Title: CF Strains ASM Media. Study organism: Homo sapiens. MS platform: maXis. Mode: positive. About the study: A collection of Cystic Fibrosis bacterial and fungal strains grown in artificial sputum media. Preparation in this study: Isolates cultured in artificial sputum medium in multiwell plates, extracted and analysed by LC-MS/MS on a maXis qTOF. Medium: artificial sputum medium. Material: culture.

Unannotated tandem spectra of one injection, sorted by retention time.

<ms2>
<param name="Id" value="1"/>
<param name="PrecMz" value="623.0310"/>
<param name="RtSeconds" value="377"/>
<x>125.9929 131.0883 141.1260 191.0766 206.1969 220.0579 273.1770 338.2672 461.0408 476.9857 478.9818 479.9904 494.0080 540.0035 541.0027 558.0118 621.4731 623.0299</x>
<rel>433 284 323 338 348 353 308 373 304 298 463 289 333 890 343 308 308 1000</rel>
</ms2>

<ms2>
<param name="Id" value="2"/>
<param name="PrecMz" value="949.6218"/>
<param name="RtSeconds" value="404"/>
<x>104.1085 105.1140 185.0767 425.1553 473.3593 476.2744 478.3212 492.7784 495.9296 496.3389 497.3479 498.2522 498.3584 499.2419 518.3184 519.3152 519.3519 610.1968</x>
<rel>132 70 82 84 69 101 107 70 70 1000 317 142 110 74 143 70 72 73</rel>
</ms2>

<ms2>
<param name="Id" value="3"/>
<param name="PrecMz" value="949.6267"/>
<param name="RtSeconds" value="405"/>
<x>104.1073 105.1100 184.0751 226.1895 254.9901 297.9897 399.2806 459.2547 478.3381 496.3354 497.3396 498.3411 518.3301 519.3120 536.2072 629.1337 661.2950 806.9384</x>
<rel>303 144 555 121 148 160 130 119 137 1000 623 128 319 227 148 119 119 148</rel>
</ms2>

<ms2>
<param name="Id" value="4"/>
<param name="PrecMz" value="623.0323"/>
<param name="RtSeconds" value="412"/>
<x>93.9761 281.2960 333.9353 351.9672 374.8949 393.9776 415.9741 455.9855 456.0609 463.2132 475.9890 477.9917 496.3902 524.2761 540.0084 558.0286 612.9498 623.0283</x>
<rel>303 321 262 308 276 312 538 353 281 471 339 385 294 380 1000 434 290 796</rel>
</ms2>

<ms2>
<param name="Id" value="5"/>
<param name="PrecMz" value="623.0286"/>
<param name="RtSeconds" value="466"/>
<x>88.0374 130.0095 249.9079 260.8444 264.2667 265.2710 325.1583 337.2771 352.0190 439.4055 440.4179 455.9925 540.0114 558.0133 558.0468 619.4391 620.4481 623.0338</x>
<rel>397 374 345 403 1000 392 374 345 369 450 369 433 625 497 503 485 631 801</rel>
</ms2>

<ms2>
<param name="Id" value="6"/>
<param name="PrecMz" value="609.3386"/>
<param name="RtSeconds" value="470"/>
<x>104.1039 124.0348 155.0087 172.1357 184.0752 239.2455 297.1457 311.2555 351.2549 369.8618 425.3979 426.4167 467.3800 468.3810 495.3007 593.3005 607.0724 609.3396</x>
<rel>109 94 95 116 228 84 85 89 109 95 109 95 156 109 85 94 89 1000</rel>
</ms2>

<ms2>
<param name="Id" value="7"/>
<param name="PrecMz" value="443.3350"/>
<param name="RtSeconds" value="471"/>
<x>80.0486 100.0686 102.0891 123.1222 124.9997 133.0873 168.0778 181.0797 268.1537 271.1077 273.7127 283.2631 296.2931 340.3149 359.2501 373.0109 389.1096 443.3354</x>
<rel>111 105 98 118 120 107 104 96 96 137 115 163 107 137 115 98 102 1000</rel>
</ms2>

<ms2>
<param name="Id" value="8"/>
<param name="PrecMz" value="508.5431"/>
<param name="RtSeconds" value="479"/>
<x>95.0854 108.0465 155.0093 172.1645 177.1135 178.0883 186.0786 216.1769 257.2700 263.0451 283.2562 284.2910 340.3214 369.3388 371.3008 414.2820 505.2826 508.5424</x>
<rel>120 82 97 89 91 82 85 137 102 85 87 102 99 230 108 104 99 1000</rel>
</ms2>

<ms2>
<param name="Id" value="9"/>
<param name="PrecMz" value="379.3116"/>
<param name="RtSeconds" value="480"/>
<x>89.0588 106.0720 111.0801 125.0033 131.0907 140.0208 143.0811 155.0832 159.1295 177.1109 184.0748 196.1327 202.1100 264.2707 265.0447 311.2979 377.2734 379.3113</x>
<rel>232 127 139 135 156 120 120 129 116 105 116 110 110 184 129 124 105 1000</rel>
</ms2>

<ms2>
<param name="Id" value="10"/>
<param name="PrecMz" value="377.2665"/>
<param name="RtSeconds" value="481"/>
<x>124.9954 129.0345 129.1113 130.0844 147.1133 164.1026 182.0829 184.0787 185.0767 185.1335 195.1218 209.1016 212.1944 264.2686 267.2661 299.2261 307.2219 315.1960</x>
<rel>546 278 509 463 454 491 694 1000 537 509 463 398 361 759 435 398 463 380</rel>
</ms2>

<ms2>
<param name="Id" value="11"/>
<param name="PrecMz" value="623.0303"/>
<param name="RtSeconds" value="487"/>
<x>234.0109 246.0641 264.2697 265.0511 274.9334 277.2267 328.9332 329.9614 336.3252 340.2849 393.2972 439.4283 455.9844 456.0311 475.9881 540.0099 541.0108 623.0381</x>
<rel>451 366 673 379 373 366 451 458 373 373 373 516 497 373 392 817 432 1000</rel>
</ms2>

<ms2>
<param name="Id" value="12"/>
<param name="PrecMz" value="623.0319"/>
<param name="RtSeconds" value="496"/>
<x>121.0227 121.1036 133.0851 218.8742 253.2787 264.2687 265.2679 282.2759 291.9332 345.2310 439.4155 452.4088 477.9828 495.0137 539.9938 607.6706 614.2299 623.0282</x>
<rel>443 541 467 607 566 1000 451 820 459 467 451 918 754 615 837 566 508 926</rel>
</ms2>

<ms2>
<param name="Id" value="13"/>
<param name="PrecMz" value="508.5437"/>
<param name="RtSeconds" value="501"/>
<x>93.0283 101.0593 133.0827 136.0536 164.0209 203.0887 210.2498 212.7707 242.2881 243.0950 256.2630 264.2747 284.2903 348.2733 354.2565 410.2013 451.3330 508.5453</x>
<rel>155 147 115 327 127 135 160 117 151 119 151 143 223 119 119 127 155 1000</rel>
</ms2>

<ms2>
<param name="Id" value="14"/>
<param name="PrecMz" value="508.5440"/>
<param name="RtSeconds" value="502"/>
<x>91.0565 95.0854 116.1116 136.0511 138.0479 168.0681 219.2085 256.2634 258.2826 284.2441 285.2940 359.1261 360.1175 404.1969 437.2452 451.3325 452.3232 508.5461</x>
<rel>80 77 80 98 163 96 95 163 79 83 80 77 80 80 84 170 88 1000</rel>
</ms2>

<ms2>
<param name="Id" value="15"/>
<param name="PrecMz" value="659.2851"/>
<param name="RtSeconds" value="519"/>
<x>136.0551 144.0599 198.8589 216.1008 243.0858 264.2740 440.3304 475.4891 488.2303 503.3673 515.4267 528.2180 534.2152 539.3734 583.2485 585.2520 621.8943 659.2867</x>
<rel>86 86 86 108 96 103 85 103 83 85 99 114 110 108 110 119 115 1000</rel>
</ms2>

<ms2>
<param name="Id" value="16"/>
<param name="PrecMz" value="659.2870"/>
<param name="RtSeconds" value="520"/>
<x>110.0705 146.9806 184.0778 187.0860 215.1377 321.1955 337.0291 340.0319 451.4496 551.3503 582.2465 583.2476 637.3016 638.3139 639.3253 640.3002 657.6293 659.2882</x>
<rel>48 49 39 53 39 39 39 52 41 42 61 141 99 73 56 43 40 1000</rel>
</ms2>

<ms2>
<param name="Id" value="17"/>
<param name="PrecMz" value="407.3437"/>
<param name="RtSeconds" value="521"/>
<x>85.0987 98.9800 131.0839 147.1132 150.9205 182.0856 184.0733 209.1044 210.2183 237.1442 246.0204 264.2656 265.2767 278.2901 293.2014 366.9395 385.4484 407.3433</x>
<rel>91 82 87 112 88 187 430 82 87 73 84 220 79 84 82 79 88 1000</rel>
</ms2>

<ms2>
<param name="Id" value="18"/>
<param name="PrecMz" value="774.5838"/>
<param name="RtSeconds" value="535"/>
<x>75.8768 138.9432 146.9807 184.0727 186.0732 204.0845 264.2642 265.2486 267.2628 281.1292 340.2812 576.5759 627.5339 628.5302 634.6549 725.6107 771.5900 772.3130</x>
<rel>133 156 131 1000 225 140 172 140 133 131 126 170 129 138 136 145 140 143</rel>
</ms2>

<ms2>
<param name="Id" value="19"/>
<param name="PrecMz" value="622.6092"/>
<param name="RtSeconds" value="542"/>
<x>184.0715 197.0718 248.2390 253.2691 261.1593 264.2682 265.2698 282.2783 313.2790 373.9638 420.9765 475.8794 475.9835 540.0074 604.6011 619.3698 620.3748 620.4561</x>
<rel>547 227 203 227 263 1000 733 337 213 210 250 203 200 553 200 263 193 330</rel>
</ms2>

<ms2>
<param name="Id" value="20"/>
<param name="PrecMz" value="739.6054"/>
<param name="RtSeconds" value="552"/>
<x>107.0837 124.9976 164.0080 184.0727 184.1044 185.0749 186.0786 381.2979 382.3016 393.2380 396.3781 558.4882 599.5025 601.5119 603.5340 682.4805 697.4744 735.5616</x>
<rel>52 52 104 541 60 263 89 1000 220 62 56 143 194 93 108 108 57 89</rel>
</ms2>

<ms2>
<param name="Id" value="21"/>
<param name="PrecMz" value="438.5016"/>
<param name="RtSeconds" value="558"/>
<x>97.0993 99.1224 106.9644 112.0354 141.0717 156.9552 172.0732 214.2551 221.1119 242.2813 280.3019 287.9829 326.2975 327.3127 348.3329 359.0582 398.8036 438.5006</x>
<rel>82 140 91 83 78 100 93 80 96 102 96 105 190 96 78 95 113 1000</rel>
</ms2>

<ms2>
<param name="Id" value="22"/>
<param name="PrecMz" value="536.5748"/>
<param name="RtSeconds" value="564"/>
<x>87.0443 95.0873 109.1028 264.2651 265.2646 269.3129 272.2513 282.2816 288.1415 308.1457 338.2453 340.3581 375.6841 475.4199 494.3680 496.2526 503.2337 536.5723</x>
<rel>98 78 79 119 165 99 95 157 105 79 81 77 87 81 89 75 109 1000</rel>
</ms2>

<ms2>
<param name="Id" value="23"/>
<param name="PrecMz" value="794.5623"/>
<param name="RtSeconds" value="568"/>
<x>97.0963 164.0092 184.0730 185.0777 204.0871 341.2955 342.3130 354.2781 508.5472 542.2256 610.4615 618.1671 650.5206 651.5281 652.5297 653.5475 654.5474 791.5648</x>
<rel>104 128 1000 158 110 127 110 132 252 111 108 128 106 675 277 396 168 108</rel>
</ms2>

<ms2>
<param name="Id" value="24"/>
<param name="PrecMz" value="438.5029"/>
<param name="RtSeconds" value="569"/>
<x>121.0598 139.0884 145.0997 147.9969 155.0138 165.1584 184.1664 187.0234 196.0797 214.2554 280.2965 294.3203 311.2837 327.3055 358.7758 361.4427 418.2606 438.5043</x>
<rel>127 102 111 140 161 109 136 109 91 156 134 213 113 104 111 104 106 1000</rel>
</ms2>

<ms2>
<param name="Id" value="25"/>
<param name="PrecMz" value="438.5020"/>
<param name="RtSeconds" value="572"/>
<x>95.0873 110.0787 124.9953 131.0714 131.0883 134.1006 144.9990 184.2067 253.2690 274.2556 294.3118 298.0750 298.2809 324.2162 355.2675 397.3519 420.2588 438.5018</x>
<rel>146 132 127 156 170 134 139 112 122 165 122 134 127 124 108 129 110 1000</rel>
</ms2>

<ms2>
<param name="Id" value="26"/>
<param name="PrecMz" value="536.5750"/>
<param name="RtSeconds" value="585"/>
<x>123.0782 167.9677 250.2509 254.2858 264.2720 278.2802 282.2787 284.2957 299.3093 352.9712 354.3693 365.3422 488.9909 492.5587 495.3027 533.4183 533.7886 536.5782</x>
<rel>70 56 57 55 114 56 191 280 97 59 64 61 72 58 81 63 62 1000</rel>
</ms2>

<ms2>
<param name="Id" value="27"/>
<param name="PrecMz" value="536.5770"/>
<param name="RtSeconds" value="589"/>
<x>55.9066 180.1076 241.1221 254.2831 256.2609 264.2585 281.2960 282.2812 284.2902 284.3265 335.1635 362.1963 481.3637 495.3009 495.3873 496.3037 497.3072 536.5753</x>
<rel>48 49 49 58 67 49 78 190 144 64 49 61 55 560 49 209 60 1000</rel>
</ms2>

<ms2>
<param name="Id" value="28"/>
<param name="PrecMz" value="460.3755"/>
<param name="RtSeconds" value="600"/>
<x>83.0518 86.0918 121.1079 127.0685 197.7841 212.2406 263.2289 276.2279 291.1762 297.2658 369.2353 402.4482 418.3324 420.3446 457.3460 458.3872 458.5432 460.3735</x>
<rel>135 107 129 145 101 95 117 115 97 111 139 107 413 99 113 206 91 1000</rel>
</ms2>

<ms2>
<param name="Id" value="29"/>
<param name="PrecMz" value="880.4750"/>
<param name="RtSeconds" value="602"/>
<x>104.1036 184.0722 235.1619 248.9163 283.0229 284.0121 284.9888 305.9815 415.2253 453.2340 465.2937 497.3697 612.4728 619.5378 722.6423 786.5375 819.6935 880.4736</x>
<rel>114 146 140 120 120 148 150 1000 148 114 131 118 116 124 129 142 127 354</rel>
</ms2>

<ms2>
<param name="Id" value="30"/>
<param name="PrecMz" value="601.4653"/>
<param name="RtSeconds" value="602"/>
<x>117.0915 163.1288 183.2075 207.1001 258.9029 273.1511 309.1204 341.3603 394.3349 400.4055 432.2842 529.3158 535.0571 571.1382 598.4207 599.4440 599.5062 601.4686</x>
<rel>116 92 128 231 85 80 105 80 99 72 80 101 72 72 103 92 90 1000</rel>
</ms2>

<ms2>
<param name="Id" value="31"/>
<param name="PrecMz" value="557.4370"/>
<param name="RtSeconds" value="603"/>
<x>87.0443 137.1286 151.1062 183.2235 281.1760 304.2953 307.1125 332.1895 367.9761 369.2890 371.1785 404.3529 461.3614 510.5513 518.5640 531.1785 555.4487 557.4376</x>
<rel>85 96 112 98 109 80 113 79 74 101 79 90 91 82 72 88 82 1000</rel>
</ms2>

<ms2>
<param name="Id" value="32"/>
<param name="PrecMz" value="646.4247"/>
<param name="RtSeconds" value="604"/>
<x>99.0743 118.0863 119.0842 132.1009 133.1012 158.1329 184.0747 215.1756 216.1682 264.2706 273.2064 292.2967 301.2789 331.2517 365.2052 632.6390 644.5782 646.4260</x>
<rel>647 549 1000 608 618 569 569 647 579 775 716 559 588 618 785 843 687 726</rel>
</ms2>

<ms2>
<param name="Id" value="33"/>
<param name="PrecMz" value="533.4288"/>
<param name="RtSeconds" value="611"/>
<x>111.1177 116.1051 180.8845 209.1128 218.1570 256.2653 265.2710 282.2825 284.2912 287.3186 307.1345 358.2938 362.1835 427.2601 491.3826 497.3955 511.3325 533.4276</x>
<rel>282 251 256 286 286 256 286 432 454 282 282 273 701 410 463 256 286 1000</rel>
</ms2>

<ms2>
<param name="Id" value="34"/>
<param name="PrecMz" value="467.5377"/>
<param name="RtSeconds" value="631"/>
<x>133.0851 195.1233 258.2825 287.1739 322.3415 326.3096 327.3098 368.3502 385.2766 422.2213 424.3480 425.4078 464.3885 464.4403 465.3508 465.4318 465.9366 467.5367</x>
<rel>62 61 59 105 69 63 59 73 63 56 61 59 63 70 84 58 67 1000</rel>
</ms2>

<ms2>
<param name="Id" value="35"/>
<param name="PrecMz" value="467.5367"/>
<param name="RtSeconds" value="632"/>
<x>49.9083 85.1023 129.0480 212.2004 214.2584 239.0827 240.2706 242.2812 244.2650 281.3024 284.1770 318.1566 322.3488 326.3064 326.3639 399.3557 423.2636 467.5348</x>
<rel>62 61 69 61 63 74 63 67 61 71 81 76 127 180 67 64 62 1000</rel>
</ms2>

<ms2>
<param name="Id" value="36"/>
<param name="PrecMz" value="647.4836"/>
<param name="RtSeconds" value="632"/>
<x>82.9449 147.9877 199.1955 246.7536 247.2503 252.2767 253.2754 262.2530 263.1580 264.2659 265.2905 282.2779 305.1764 564.4022 587.5471 644.6844 645.3687 647.4816</x>
<rel>134 146 164 143 150 260 134 230 230 674 139 216 139 141 178 150 162 1000</rel>
</ms2>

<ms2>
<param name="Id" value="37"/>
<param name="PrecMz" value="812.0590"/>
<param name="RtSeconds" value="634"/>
<x>184.0750 200.1206 201.1137 203.1271 229.1432 230.1440 262.1756 353.3522 374.2448 374.7642 616.6017 617.6016 635.6165 708.4451 796.6746 808.5857 809.5805 810.5295</x>
<rel>1000 403 148 237 248 150 167 135 142 138 148 227 186 135 165 392 239 135</rel>
</ms2>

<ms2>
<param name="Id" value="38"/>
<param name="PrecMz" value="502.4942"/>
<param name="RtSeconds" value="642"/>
<x>93.0686 114.0537 199.1505 218.9210 235.1280 256.8467 259.2416 263.1546 283.2494 341.1908 391.1512 439.3214 457.2718 458.2835 499.4220 500.5159 500.5747 500.7082</x>
<rel>674 600 579 537 558 537 537 842 568 674 653 631 895 758 610 905 1000 568</rel>
</ms2>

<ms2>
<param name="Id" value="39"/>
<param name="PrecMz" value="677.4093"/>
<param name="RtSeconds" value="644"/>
<x>117.0946 135.0021 184.0908 211.0923 281.2423 288.2021 292.3018 298.2776 310.1133 341.3047 344.2268 409.3564 615.4833 633.4330 674.4904 674.5465 675.5053 677.4037</x>
<rel>172 155 222 147 194 139 288 144 144 163 147 141 150 141 333 197 169 1000</rel>
</ms2>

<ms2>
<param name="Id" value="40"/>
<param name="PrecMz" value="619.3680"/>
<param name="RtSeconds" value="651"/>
<x>101.0595 173.1179 252.2622 264.2708 265.2666 283.2781 341.1999 351.9785 371.1020 390.2363 497.2632 540.0021 559.5126 573.3575 616.5837 617.3972 617.4944 619.3636</x>
<rel>322 312 302 1000 352 292 322 296 286 307 296 296 276 447 713 558 477 663</rel>
</ms2>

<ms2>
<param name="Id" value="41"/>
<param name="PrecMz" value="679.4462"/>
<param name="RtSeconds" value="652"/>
<x>226.9615 265.2746 395.1563 474.4240 493.2549 549.3151 550.3190 567.3061 605.3776 606.3765 620.5276 661.4405 662.4451 675.9593 676.5951 677.4068 677.5225 679.4513</x>
<rel>152 143 169 157 374 614 502 143 1000 257 176 312 181 183 141 719 207 200</rel>
</ms2>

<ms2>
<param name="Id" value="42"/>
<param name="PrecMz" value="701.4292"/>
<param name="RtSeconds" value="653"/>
<x>133.0875 135.1155 184.0732 185.0779 264.2681 265.2673 282.2849 334.2143 423.2762 520.5096 601.5027 625.2208 641.5105 642.5225 643.5297 683.5697 698.4595 701.4296</x>
<rel>36 37 646 53 125 39 60 39 41 83 38 36 38 35 55 40 37 1000</rel>
</ms2>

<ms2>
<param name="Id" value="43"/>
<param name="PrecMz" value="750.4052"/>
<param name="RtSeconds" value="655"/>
<x>87.0427 123.0407 157.1222 184.0715 193.0188 227.0932 233.1694 548.4556 551.3597 577.5309 616.5155 645.5481 709.3790 710.3779 711.3815 712.3755 713.3874 747.4778</x>
<rel>101 125 99 216 97 109 95 99 128 125 136 101 1000 539 453 138 165 179</rel>
</ms2>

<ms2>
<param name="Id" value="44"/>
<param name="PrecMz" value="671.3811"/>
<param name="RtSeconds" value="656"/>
<x>87.0425 105.0672 171.1697 227.2431 284.2778 292.2929 309.1274 311.3086 337.1900 420.3695 527.4880 545.4156 545.4899 652.9738 655.4804 667.7053 669.5061 671.3820</x>
<rel>123 229 132 119 103 105 113 117 134 134 97 109 109 109 121 111 138 1000</rel>
</ms2>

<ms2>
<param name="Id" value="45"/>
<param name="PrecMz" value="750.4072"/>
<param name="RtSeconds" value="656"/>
<x>101.0675 134.0916 166.1333 184.0717 215.1699 284.2778 313.1737 341.3236 605.5369 709.3805 709.4919 709.6732 710.3831 711.3742 712.3767 713.3704 747.5058 748.5289</x>
<rel>101 92 90 220 96 95 90 92 138 1000 93 95 492 493 248 90 96 165</rel>
</ms2>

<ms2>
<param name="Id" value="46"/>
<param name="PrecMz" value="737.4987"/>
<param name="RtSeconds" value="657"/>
<x>86.0954 164.0098 174.1393 184.0746 185.0739 195.0020 213.2147 370.1449 455.1907 512.2546 555.2637 575.5035 600.4928 615.4885 693.5660 696.4482 735.4511 737.4954</x>
<rel>173 323 155 1000 178 180 159 134 157 182 173 199 208 166 150 148 637 226</rel>
</ms2>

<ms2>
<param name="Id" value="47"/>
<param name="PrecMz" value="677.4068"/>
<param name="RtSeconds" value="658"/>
<x>155.1400 169.0927 304.2881 369.3689 383.3242 394.2161 416.3438 416.9890 432.3664 436.5013 567.3250 605.3834 615.4953 619.5023 662.4371 675.5078 675.5726 677.4103</x>
<rel>131 111 177 111 120 133 133 133 122 126 135 208 122 124 111 133 120 1000</rel>
</ms2>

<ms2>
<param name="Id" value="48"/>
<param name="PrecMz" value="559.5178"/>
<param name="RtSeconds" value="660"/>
<x>183.0622 184.0749 301.2862 312.3055 381.3192 397.3130 399.2331 427.2650 442.3188 457.2846 459.9282 515.3142 538.5344 543.6207 557.3697 557.4474 557.5903 559.5176</x>
<rel>82 82 78 94 71 73 77 75 68 123 73 173 73 87 75 68 88 1000</rel>
</ms2>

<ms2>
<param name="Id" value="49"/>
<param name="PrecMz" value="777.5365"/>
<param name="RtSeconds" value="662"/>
<x>87.0444 100.0801 157.1223 177.1200 184.9822 206.1437 215.1437 233.1756 258.1646 264.1815 457.2761 597.4601 634.5652 645.5455 663.4797 721.4747 775.5250 777.5249</x>
<rel>439 470 826 955 455 606 424 576 439 1000 477 432 447 561 439 659 538 538</rel>
</ms2>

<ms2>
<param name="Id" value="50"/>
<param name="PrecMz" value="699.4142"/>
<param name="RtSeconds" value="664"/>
<x>117.0947 184.0730 185.0713 229.1588 253.0510 264.2703 283.2664 310.7405 311.2924 360.2119 373.2878 400.4093 417.2410 604.2015 626.3743 632.4835 662.4608 699.4136</x>
<rel>171 877 130 139 132 142 197 132 197 137 207 163 151 137 132 147 135 1000</rel>
</ms2>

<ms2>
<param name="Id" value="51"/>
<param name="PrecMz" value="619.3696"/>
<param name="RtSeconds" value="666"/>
<x>91.0566 136.0878 198.0892 252.1319 264.2765 269.9933 303.2250 304.2331 362.2978 393.9720 415.8782 573.3643 574.3708 616.5609 617.3777 617.4124 617.4608 619.3673</x>
<rel>183 166 206 169 189 166 180 166 163 166 206 201 174 276 166 259 172 1000</rel>
</ms2>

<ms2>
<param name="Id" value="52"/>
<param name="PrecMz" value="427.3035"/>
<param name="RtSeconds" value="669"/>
<x>85.0601 140.9748 151.1352 163.1183 176.0827 181.0823 201.0118 201.1359 256.1972 309.2736 355.3010 368.4256 372.1628 384.2313 424.4055 425.1590 425.4417 427.3065</x>
<rel>157 133 148 145 106 145 205 139 166 124 124 127 97 151 124 142 118 1000</rel>
</ms2>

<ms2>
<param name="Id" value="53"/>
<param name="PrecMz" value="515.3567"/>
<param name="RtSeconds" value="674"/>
<x>128.0701 128.1420 175.0300 219.0951 252.8710 256.2674 257.1150 262.8747 280.2637 287.1980 314.8577 330.8290 391.1639 399.2332 418.9770 426.7990 513.5309 515.3555</x>
<rel>116 101 99 103 130 187 99 103 120 152 107 105 116 103 112 166 156 1000</rel>
</ms2>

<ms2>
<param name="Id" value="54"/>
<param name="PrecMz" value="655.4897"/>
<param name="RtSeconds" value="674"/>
<x>95.0874 121.0992 132.9911 158.9740 171.1150 257.0924 265.2689 311.3470 342.3377 375.2413 483.5204 560.3391 588.5222 590.4913 604.6119 610.5504 617.5944 655.4949</x>
<rel>157 144 139 118 109 113 427 111 129 157 111 113 161 111 120 137 109 1000</rel>
</ms2>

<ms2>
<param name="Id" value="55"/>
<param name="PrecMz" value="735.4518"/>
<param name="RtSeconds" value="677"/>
<x>95.0835 122.0329 164.0081 184.0739 185.0747 235.2013 241.0941 252.2736 324.8073 480.5002 531.3157 547.4689 575.4814 597.4783 604.3136 732.5450 733.5436 735.4462</x>
<rel>118 116 227 1000 140 116 127 120 118 118 118 124 116 191 124 127 116 695</rel>
</ms2>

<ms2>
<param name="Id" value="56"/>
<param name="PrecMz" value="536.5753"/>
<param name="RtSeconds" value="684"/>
<x>168.0656 226.2520 262.2570 264.2672 273.1871 281.2896 282.2804 282.3157 283.2903 284.2966 285.3031 296.3356 486.3482 492.5543 525.2804 533.5673 534.5532 536.5773</x>
<rel>119 117 198 117 121 245 700 204 184 249 213 138 123 160 130 125 168 1000</rel>
</ms2>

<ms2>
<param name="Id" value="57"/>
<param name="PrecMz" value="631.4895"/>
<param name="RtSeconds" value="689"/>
<x>97.1004 235.1223 285.9561 317.2063 332.1172 373.2308 374.2334 429.2848 528.6118 589.0242 614.7429 628.1519 628.2964 629.3121 629.3707 629.4805 629.5626 631.4838</x>
<rel>45 44 44 111 53 51 48 59 47 57 45 58 60 52 1000 143 46 197</rel>
</ms2>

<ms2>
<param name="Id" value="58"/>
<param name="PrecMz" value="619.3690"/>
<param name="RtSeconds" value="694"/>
<x>123.1202 162.0466 176.0334 207.2060 252.2613 253.1303 282.2772 287.1137 349.3544 393.9675 443.9257 477.9986 496.0142 513.9709 516.3712 540.0096 605.5806 619.3626</x>
<rel>188 139 147 144 223 144 317 147 149 139 139 136 157 141 154 194 141 1000</rel>
</ms2>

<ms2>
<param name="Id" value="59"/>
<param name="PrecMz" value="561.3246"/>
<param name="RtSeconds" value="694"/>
<x>145.0903 195.1236 248.1360 264.2676 265.2703 282.2868 285.9797 293.2067 310.3211 317.9657 446.9926 503.2803 515.3295 558.5463 559.3854 559.4490 559.5166 561.3286</x>
<rel>103 103 92 93 93 178 131 105 97 101 114 105 99 105 320 97 1000 677</rel>
</ms2>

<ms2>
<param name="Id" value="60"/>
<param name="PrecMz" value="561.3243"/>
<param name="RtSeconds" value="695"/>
<x>80.9512 159.9983 175.1220 178.0063 226.9466 263.1680 264.2680 265.2666 282.2812 293.1472 299.3192 465.3152 515.3103 516.3419 559.3850 559.5187 559.6235 561.3278</x>
<rel>141 119 147 155 127 117 167 209 135 149 123 125 225 149 370 396 123 1000</rel>
</ms2>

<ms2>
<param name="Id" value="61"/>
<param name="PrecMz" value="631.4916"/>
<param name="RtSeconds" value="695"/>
<x>106.0741 117.0895 125.1333 195.0041 251.1417 252.2815 265.2650 295.0016 313.2815 317.2004 322.2476 394.9945 550.2917 585.5463 629.3711 629.4843 629.5627 631.4911</x>
<rel>146 136 128 106 142 114 112 126 224 106 110 130 130 108 271 220 144 1000</rel>
</ms2>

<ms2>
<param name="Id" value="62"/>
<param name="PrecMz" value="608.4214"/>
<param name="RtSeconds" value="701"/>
<x>87.0425 140.9750 251.2360 284.2953 295.2644 296.3413 299.2983 315.2772 340.3629 518.3450 554.5898 561.3701 605.3552 605.4626 605.5106 606.1624 606.3890 608.4185</x>
<rel>85 85 105 101 87 82 84 84 102 94 85 82 91 119 175 120 134 1000</rel>
</ms2>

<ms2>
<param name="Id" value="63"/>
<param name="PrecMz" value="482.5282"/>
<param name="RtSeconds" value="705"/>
<x>46.9864 116.1052 169.1445 193.9949 201.1108 226.2488 255.2312 255.3010 256.2634 256.2993 284.2915 430.4590 437.2368 462.5062 464.5146 480.5143 480.5515 482.5304</x>
<rel>155 144 167 153 146 182 142 149 191 214 203 158 131 216 146 784 1000 459</rel>
</ms2>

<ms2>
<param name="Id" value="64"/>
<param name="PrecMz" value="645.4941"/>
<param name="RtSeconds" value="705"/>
<x>114.0177 120.8740 206.8912 231.0645 264.2713 278.2437 283.2797 309.1935 411.1564 566.9602 576.4925 597.5113 608.4175 608.4856 609.4183 609.4476 643.4900 643.6151</x>
<rel>75 83 70 85 121 81 72 67 89 92 69 72 1000 117 78 186 118 68</rel>
</ms2>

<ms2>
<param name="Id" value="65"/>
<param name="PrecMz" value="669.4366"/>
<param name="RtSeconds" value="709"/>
<x>97.0651 146.9108 199.1059 217.1045 221.1357 265.2746 268.1248 283.3167 418.2568 492.5050 509.2767 533.1596 589.8734 625.5587 635.4515 666.7039 667.5538 669.4379</x>
<rel>183 151 218 154 142 206 157 145 145 145 169 172 166 148 142 137 174 1000</rel>
</ms2>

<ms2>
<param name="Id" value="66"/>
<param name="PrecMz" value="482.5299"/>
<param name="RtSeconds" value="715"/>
<x>140.0771 162.9991 229.2368 240.2711 242.2837 247.0909 254.2859 255.2990 256.2974 257.2579 269.1573 282.3177 308.1980 455.2754 464.5218 465.5161 480.5489 482.5296</x>
<rel>81 73 76 86 96 89 222 74 91 80 81 132 77 78 106 77 1000 534</rel>
</ms2>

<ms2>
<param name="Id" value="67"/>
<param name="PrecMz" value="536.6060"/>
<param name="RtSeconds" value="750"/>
<x>82.0692 232.2777 252.2675 253.2702 254.2846 256.2620 264.2681 265.2718 281.2967 282.2779 283.2940 283.3044 284.2944 299.3065 492.5539 520.5018 534.5526 536.6098</x>
<rel>34 34 115 69 51 50 1000 161 48 285 40 55 88 42 42 50 34 108</rel>
</ms2>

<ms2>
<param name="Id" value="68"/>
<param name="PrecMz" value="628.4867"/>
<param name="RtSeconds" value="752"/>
<x>87.0424 156.9502 161.0937 173.1256 176.0700 264.2680 284.2942 338.2672 343.1287 356.9255 408.9261 521.5781 522.5682 560.5000 561.5016 561.5737 562.5100 564.5107</x>
<rel>64 56 56 60 81 57 75 73 65 56 60 94 69 1000 312 66 101 73</rel>
</ms2>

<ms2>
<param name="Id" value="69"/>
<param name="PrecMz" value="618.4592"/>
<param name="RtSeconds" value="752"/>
<x>80.9457 90.0539 256.2610 273.2230 290.0104 301.0649 313.0221 330.3621 455.9713 457.2839 527.3412 535.3737 559.4920 560.4986 561.3319 561.5045 562.5004 615.5815</x>
<rel>99 176 114 110 99 101 99 101 106 99 106 118 104 1000 112 168 131 312</rel>
</ms2>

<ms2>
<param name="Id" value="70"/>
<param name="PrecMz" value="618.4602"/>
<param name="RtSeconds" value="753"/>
<x>135.1200 136.0621 174.0213 177.1161 358.0796 416.7659 455.9843 554.5756 557.5239 560.4969 561.5005 561.6148 573.3593 574.3558 594.3958 615.3684 615.5792 616.5896</x>
<rel>107 93 114 98 85 101 86 93 101 1000 452 104 128 109 96 99 171 153</rel>
</ms2>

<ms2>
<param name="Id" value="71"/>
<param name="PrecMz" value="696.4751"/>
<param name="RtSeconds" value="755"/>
<x>129.0707 140.0700 175.1298 204.1271 276.2281 299.3259 327.2014 368.1591 476.2831 507.9988 560.5032 560.5685 561.5016 592.6575 611.9365 678.6647 692.4333 694.6285</x>
<rel>92 85 92 82 90 85 97 94 101 84 1000 92 432 97 102 106 89 132</rel>
</ms2>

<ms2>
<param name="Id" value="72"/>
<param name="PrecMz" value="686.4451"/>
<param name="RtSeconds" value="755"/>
<x>88.0468 134.0915 177.1136 184.7956 242.2907 310.1241 327.1942 425.1841 459.2844 479.5728 560.3015 560.5029 561.5044 562.5095 565.7824 591.3613 642.1637 686.4474</x>
<rel>122 113 126 145 103 99 105 101 128 103 120 1000 779 221 101 107 139 250</rel>
</ms2>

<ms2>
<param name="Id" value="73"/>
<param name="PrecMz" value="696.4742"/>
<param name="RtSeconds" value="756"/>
<x>87.0461 200.1224 204.1326 204.2235 233.2269 378.1771 420.3404 469.1774 533.0260 560.5056 561.5093 562.5029 565.0162 598.4783 640.6881 648.4651 654.9893 694.6235</x>
<rel>119 89 80 153 106 89 93 91 78 1000 403 175 101 94 81 136 83 177</rel>
</ms2>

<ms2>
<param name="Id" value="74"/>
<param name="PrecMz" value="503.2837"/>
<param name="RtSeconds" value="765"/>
<x>90.9760 189.1607 204.9144 243.2099 264.2694 265.0996 293.2252 357.1435 368.3687 381.1868 399.2326 441.3990 457.2757 458.3218 500.5136 501.3464 501.4961 503.2815</x>
<rel>157 145 119 126 162 126 188 133 138 141 141 152 160 117 112 281 119 1000</rel>
</ms2>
